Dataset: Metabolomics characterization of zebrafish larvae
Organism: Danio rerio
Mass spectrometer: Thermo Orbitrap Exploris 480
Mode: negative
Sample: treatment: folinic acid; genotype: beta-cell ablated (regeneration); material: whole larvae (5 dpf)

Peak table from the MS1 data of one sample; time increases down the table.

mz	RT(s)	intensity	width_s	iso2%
325.092	346	6.8e4	11	-
799.559	346	6.5e4	33	-
844.562	346	5.7e4	16	-
894.586	346	5.4e4	19	-
822.548	346	4.7e5	37	-
164.058	346	3.1e5	28	-
102.010	346	1.5e5	34	-
388.112	346	1.4e5	9	-
797.545	346	1.2e5	25	-
746.513	346	9.5e4	30	-
297.244	346	8.1e4	31	-
322.097	346	6.3e4	7	-
870.578	346	6.1e4	8	-
152.029	347	2.5e5	18	-
423.138	347	1.1e5	12	-
121.016	348	5.7e4	8	-
159.028	348	3.4e5	18	-
256.095	348	1.8e5	22	-
152.023	348	7.9e4	17	-
104.025	349	2.9e5	8	-
157.026	350	6.8e4	13	-
108.020	350	5.7e4	19	-
89.028	350	5.5e4	9	-
187.055	351	1.7e5	18	-
159.034	351	1.3e5	14	-
293.151	351	1.2e5	19	-
208.077	351	9.0e4	9	-
103.015	353	8.5e4	4	-
177.041	353	6.6e4	18	-
91.031	353	5.4e4	5	-
172.958	353	1.9e5	3	-
232.925	353	8.3e4	4	-
303.130	355	1.0e5	11	-
746.580	355	8.0e4	19	-
96.020	355	8.0e4	12	-
876.576	355	7.8e4	29	-
782.581	355	1.2e5	12	-
140.010	355	7.3e4	20	-
116.929	356	4.2e5	37	-
265.100	356	8.9e4	22	-
248.060	356	8.1e4	42	-
202.066	356	7.1e4	24	-
141.017	356	6.1e4	15	-
233.097	356	5.7e4	13	-
114.031	357	1.4e5	7	-
94.005	357	6.4e4	49	-
103.015	358	1.0e5	5	-
88.004	359	4.3e5	23	-
236.043	359	3.3e5	10	-
104.025	359	3.0e5	22	-
873.576	359	1.2e5	50	-
97.004	359	1.2e5	18	-
141.020	359	8.9e4	22	-
158.034	359	8.8e4	17	-
265.075	360	2.2e5	122	-
762.508	362	5.6e5	43	-
864.576	362	2.7e5	49	-
251.059	363	3.5e5	37	-
114.031	363	1.9e5	11	-
193.013	363	8.4e4	18	-
116.929	363	3.8e5	5	-
225.024	363	1.1e5	16	-
88.004	364	4.3e5	5	-
243.081	364	5.4e4	15	-
720.497	365	6.4e4	29	-
274.112	366	2.5e5	8	-
182.997	366	1.4e5	5	-
214.996	366	1.2e5	31	-
287.036	367	5.6e4	22	-
140.986	368	3.0e5	80	-
136.892	368	8.9e4	22	-
273.020	368	5.5e4	9	-
243.124	368	5.5e4	12	-
79.030	368	4.5e5	16	-
238.996	368	4.3e5	14	-
112.986	368	3.7e5	37	-
139.985	368	2.8e5	7	-
176.039	368	1.9e5	18	-
240.993	368	1.6e5	12	-
271.023	368	1.6e5	10	-
109.986	368	1.2e5	59	-
231.088	368	8.6e4	7	-
255.009	368	8.5e4	8	-
298.042	368	5.6e4	12	-
280.031	368	5.6e4	13	-
253.012	369	2.5e5	12	-
222.100	369	1.8e5	16	-
254.991	369	1.2e5	14	-
223.002	369	8.2e4	11	-
741.902	369	6.9e4	5	-
229.156	370	5.9e5	12	-
99.009	370	2.9e5	27	-
210.044	370	1.8e5	5	-
229.108	370	1.3e5	6	-
231.124	370	7.7e4	4	-
292.086	370	7.5e4	4	-
330.084	370	7.2e4	4	-
840.530	370	7.1e4	20	-
296.100	370	5.3e5	5	-
158.082	370	1.8e5	5	-
